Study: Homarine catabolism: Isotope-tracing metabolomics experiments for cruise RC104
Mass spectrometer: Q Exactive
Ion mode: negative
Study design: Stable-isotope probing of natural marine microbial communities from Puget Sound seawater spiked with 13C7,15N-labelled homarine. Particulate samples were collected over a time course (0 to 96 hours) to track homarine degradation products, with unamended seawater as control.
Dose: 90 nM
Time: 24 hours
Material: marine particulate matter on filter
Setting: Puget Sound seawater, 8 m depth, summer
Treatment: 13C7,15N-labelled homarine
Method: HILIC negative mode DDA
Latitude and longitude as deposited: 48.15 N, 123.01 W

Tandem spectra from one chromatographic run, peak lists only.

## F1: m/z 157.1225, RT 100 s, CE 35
Mass: 65.0133,78.9721,79.9561,79.9800,80.9679,90.9702,92.0494,93.0527,93.9592,113.0597,113.0960,115.0289,116.9274,130.0400,134.9721,135.9675,157.1225
relative abundance: 1,1,1,1,1,8,8,18,1,1,1,1,1,4,1,1,100

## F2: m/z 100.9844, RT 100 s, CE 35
Mass: 56.9946,58.0287,60.9919,84.9499
relative abundance: 100,32,41,23

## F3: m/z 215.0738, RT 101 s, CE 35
Mass: 65.9570,66.9649,92.0495,93.0527,111.0241,131.0304,138.0387,139.0421,142.9966,143.9997,144.0081,147.1000,149.1156,158.0075,159.0109,169.1590,171.0811,215.0737
relative abundance: 11,23,3,4,1,1,2,2,4,5,4,8,14,1,3,2,1,100

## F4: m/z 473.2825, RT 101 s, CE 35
Mass: 72.9134,148.9063,205.1594,389.1017,457.2511,473.2829
relative abundance: 1,1,7,1,5,100

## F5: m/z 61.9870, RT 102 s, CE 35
Mass: 60.9920,61.9872,61.9953
relative abundance: 1,100,63

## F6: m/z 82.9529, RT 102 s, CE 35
Mass: 66.9580,82.9529
relative abundance: 5,100

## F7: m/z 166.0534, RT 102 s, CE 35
Mass: 79.9562,80.9640,166.0535
relative abundance: 48,4,100

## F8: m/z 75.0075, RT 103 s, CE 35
Mass: 50.4461,51.8286,59.9661,63.7646,64.9626,65.2088,68.5910,68.7451,70.2785,72.3993,72.4363,75.0076
relative abundance: 4,4,29,3,4,4,3,4,4,3,4,100

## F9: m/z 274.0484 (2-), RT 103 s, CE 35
Mass: 56.7753,61.9872,76.0341,82.0048,114.9128,120.0207,121.0284,142.8904,152.0104,168.0494,178.0266,194.0013,242.3982,263.5374,274.0485,313.0717,383.0784,499.0775
relative abundance: 6,70,7,65,6,10,100,6,11,13,38,8,6,6,11,10,6,9

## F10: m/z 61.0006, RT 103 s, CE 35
Mass: 60.9919
relative abundance: 100

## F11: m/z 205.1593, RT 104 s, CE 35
Mass: 56.9946,59.9841,72.9685,79.9561,123.9010,125.8987,161.0236,161.0599,161.0964,166.0536,189.1280,205.1593
relative abundance: 7,2,1,1,1,1,2,3,1,4,1,100

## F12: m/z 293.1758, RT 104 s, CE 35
Mass: 71.0127,79.9561,96.9589,177.0918,192.1150,205.1225,207.1389,218.8969,218.9099,220.1465,221.1544,236.1052,275.2015,293.1770
relative abundance: 8,4,6,2,6,2,2,2,4,43,100,81,3,29

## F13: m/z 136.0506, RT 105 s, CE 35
Mass: 63.9614,65.0134,92.9632,118.0400,136.0509
relative abundance: 28,36,27,37,100

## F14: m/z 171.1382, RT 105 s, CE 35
Mass: 59.0127,65.0133,72.9335,89.0132,96.9589,99.0804,105.0447,107.0127,109.0645,126.9944,127.0190,127.0755,127.1120,129.0447,130.0401,144.0560,152.9984,171.1384
relative abundance: 1,2,1,2,5,1,1,1,1,1,4,2,1,1,2,3,5,100

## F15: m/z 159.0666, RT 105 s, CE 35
Mass: 65.0133,74.9895,75.0040,78.9177,91.0290,93.0001,93.0526,99.0039,106.0398,113.0960,115.0751,118.0398,118.9410,119.0103,132.0557,139.0167,141.0909,159.0667
relative abundance: 22,13,8,100,9,23,12,14,22,57,11,14,24,31,27,21,7,43

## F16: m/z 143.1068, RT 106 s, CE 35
Mass: 79.0199,93.8579,99.9247,114.9427,143.1069
relative abundance: 1,1,11,1,100

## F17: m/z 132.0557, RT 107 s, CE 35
Mass: 55.9182,61.0520,64.0182,65.0134,67.0290,77.0133,81.0447,89.9340,90.0804,91.0290,93.0002,105.0448,127.9131,132.0558
relative abundance: 6,8,10,19,64,12,21,7,7,94,10,27,7,100

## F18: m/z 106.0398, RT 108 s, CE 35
Mass: 59.9954,64.0182,65.0134,69.9143,106.0401
relative abundance: 1,10,14,1,100

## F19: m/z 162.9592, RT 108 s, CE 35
Mass: 56.9946,60.9919,82.0399,96.9872,100.9843,118.9914,119.0493,121.0509,122.9664,135.0444,135.0806,136.0507,140.9772,142.9940,162.9596
relative abundance: 100,2,2,2,2,39,4,15,34,4,4,2,29,3,9

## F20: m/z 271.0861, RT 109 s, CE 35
Mass: 56.0554,73.0283,75.0439,78.9178,79.9561,95.9508,96.9589,109.0289,136.9903,204.8575,223.0423,223.0533,227.1072,227.1438,271.0857
relative abundance: 1,2,2,1,7,2,21,1,12,1,1,1,3,3,100

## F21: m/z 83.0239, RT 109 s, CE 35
Mass: 66.9580,83.0239
relative abundance: 42,100

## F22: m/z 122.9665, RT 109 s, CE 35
Mass: 56.9946,58.0286,59.9840,63.9033,81.0446,82.0285
relative abundance: 80,18,38,13,100,48

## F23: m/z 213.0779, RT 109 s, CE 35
Mass: 63.9613,64.9691,65.9685,66.9649,92.0494,93.0528,136.0429,137.0464,141.0005,142.0042,146.0970,147.0999,148.1124,149.1156,156.0116,157.0154,213.0781
relative abundance: 8,19,2,1,3,3,2,2,3,5,1,7,1,11,1,2,100

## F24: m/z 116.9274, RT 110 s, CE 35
Mass: 73.0283,90.0085,99.9246,116.9274
relative abundance: 1,1,20,100

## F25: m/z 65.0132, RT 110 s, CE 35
Mass: 63.9613,64.0055,64.9691,65.0133
relative abundance: 1,3,2,100

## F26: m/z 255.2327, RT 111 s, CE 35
Mass: 255.1250,255.2330
relative abundance: 1,100

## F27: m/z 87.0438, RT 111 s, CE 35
Mass: 62.0885,87.0440
relative abundance: 4,100

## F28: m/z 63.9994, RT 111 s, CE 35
Mass: 52.6573,61.0557,63.9995
relative abundance: 2,3,100

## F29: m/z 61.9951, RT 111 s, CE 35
Mass: 60.9920,61.9872,61.9953
relative abundance: 1,100,62

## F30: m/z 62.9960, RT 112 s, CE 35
Mass: 60.9919,62.9962
relative abundance: 1,100

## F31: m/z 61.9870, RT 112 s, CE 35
Mass: 60.9920,61.9872,61.9953
relative abundance: 1,100,64

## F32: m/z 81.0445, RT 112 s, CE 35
Mass: 64.0181,65.0133,81.0446
relative abundance: 6,18,100

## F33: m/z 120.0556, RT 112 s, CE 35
Mass: 65.0132,65.9974,79.0288,120.0556
relative abundance: 4,5,5,100

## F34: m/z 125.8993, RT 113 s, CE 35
Mass: 56.3359,56.4377,58.1855,59.0491,59.2038,63.5711,63.5815,63.7343,64.8028,69.0280,69.7830,72.1445,75.3668,85.3009,104.2649,109.2084,109.6766,125.8987
relative abundance: 1,2,1,1,1,2,2,2,2,2,2,2,2,2,2,2,2,100

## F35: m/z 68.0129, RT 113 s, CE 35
Mass: 50.0024,51.7603,58.4919,61.6276,62.6406,63.7228,65.9974,68.0130
relative abundance: 31,1,1,1,1,2,2,100

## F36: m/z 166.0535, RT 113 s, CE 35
Mass: 79.9562,80.9640,166.0536
relative abundance: 47,4,100

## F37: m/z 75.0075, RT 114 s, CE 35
Mass: 53.9911,59.9661,62.7688,69.2515,69.2540,75.0076
relative abundance: 3,18,4,5,3,100

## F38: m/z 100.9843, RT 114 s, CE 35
Mass: 56.9946,58.0287,60.9919,64.9430,78.9407,79.0237
relative abundance: 100,40,66,15,18,17

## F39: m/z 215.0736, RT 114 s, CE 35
Mass: 65.9571,66.9649,92.0493,93.0528,138.0388,139.0420,142.9962,143.9998,144.0080,147.1000,149.1156,158.0075,159.0109,169.1590,171.0189,184.9641,199.9877,215.0737
relative abundance: 11,22,3,4,2,2,4,5,4,8,13,2,3,1,1,1,3,100

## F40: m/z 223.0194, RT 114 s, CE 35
Mass: 81.0334,90.9701,99.0040,119.0103,139.0166,142.9943,156.9425,159.0231,163.0004,167.1070,179.0313,179.0709,179.1070,181.0513,183.0070,203.0133,205.1231,223.0190
relative abundance: 5,6,15,100,83,7,34,93,40,5,8,6,7,5,28,72,7,66

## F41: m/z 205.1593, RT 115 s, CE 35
Mass: 56.9946,59.9842,79.9561,161.0238,161.0600,161.0963,166.0537,189.1282,205.1595
relative abundance: 7,2,1,2,2,1,4,1,100

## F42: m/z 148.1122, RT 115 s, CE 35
Mass: 62.0774,64.0759,65.0132,82.0877,85.1194,92.0493,106.0399,146.0965,148.1122
relative abundance: 14,13,16,15,15,39,19,73,100

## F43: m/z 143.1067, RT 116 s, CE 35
Mass: 79.9944,99.9246,113.0197,143.1068
relative abundance: 1,17,2,100

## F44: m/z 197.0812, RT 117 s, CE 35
Mass: 57.0334,58.9126,60.9097,61.0750,78.8699,83.0491,90.9703,100.0443,109.0647,114.9352,116.9333,125.0397,153.0148,153.0352,153.0913,153.1277,177.0171,197.0814
relative abundance: 3,2,2,3,3,4,4,3,3,4,4,7,6,4,100,3,3,69

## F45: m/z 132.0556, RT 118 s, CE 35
Mass: 58.8949,64.0182,65.0134,67.0290,77.0133,81.0447,91.0290,93.0001,105.0448,132.0558
relative abundance: 7,10,14,69,15,19,100,11,34,94

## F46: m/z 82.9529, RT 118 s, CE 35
Mass: 66.9580,82.9529
relative abundance: 5,100

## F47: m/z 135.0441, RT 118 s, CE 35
Mass: 80.0300,92.0241,93.0333,107.0491,108.0201,135.0441
relative abundance: 10,13,21,19,10,100

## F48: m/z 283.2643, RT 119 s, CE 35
Mass: 283.0992,283.1190,283.1944,283.2645
relative abundance: 1,1,1,100

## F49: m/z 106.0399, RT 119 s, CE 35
Mass: 64.0181,65.0134,79.0289,106.0400
relative abundance: 10,14,1,100

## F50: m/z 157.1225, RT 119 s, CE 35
Mass: 65.0134,78.9721,79.9800,81.9758,89.0134,90.9702,91.0289,92.0494,93.0135,93.0527,111.0242,113.0197,113.0598,113.0960,115.0291,130.0401,135.9677,157.1226
relative abundance: 5,5,4,2,2,23,1,20,6,49,2,36,1,2,3,14,2,100

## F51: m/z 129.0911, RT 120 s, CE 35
Mass: 59.0126,79.0061,129.0911
relative abundance: 4,3,100

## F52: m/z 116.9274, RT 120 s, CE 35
Mass: 73.0284,90.0086,99.9247,100.9249,116.9275
relative abundance: 1,1,19,1,100

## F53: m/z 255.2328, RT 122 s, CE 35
Mass: 255.0873,255.2329
relative abundance: 1,100

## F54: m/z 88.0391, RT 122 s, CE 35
Mass: 56.0793,66.8995,82.8655,88.0392
relative abundance: 13,13,17,100

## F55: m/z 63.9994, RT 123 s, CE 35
Mass: 52.9993,53.0378,53.9834,63.9995
relative abundance: 2,3,2,100

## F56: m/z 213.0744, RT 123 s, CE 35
Mass: 63.9613,64.9691,65.9685,66.9649,92.0494,93.0334,93.0528,136.0429,137.0465,141.0006,142.0042,146.0969,147.1000,148.1124,149.1156,156.0117,157.0154,213.0781
relative abundance: 9,19,1,1,3,1,3,3,2,4,5,1,7,1,11,1,2,100

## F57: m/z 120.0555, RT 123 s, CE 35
Mass: 71.1055,76.0081,79.0289,120.0556
relative abundance: 3,3,4,100

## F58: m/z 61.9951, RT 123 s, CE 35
Mass: 60.9919,61.9872,61.9953
relative abundance: 1,100,66

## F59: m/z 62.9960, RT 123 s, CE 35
Mass: 62.9962
relative abundance: 100

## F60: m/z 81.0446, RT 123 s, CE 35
Mass: 64.0181,65.0134,81.0447
relative abundance: 5,17,100
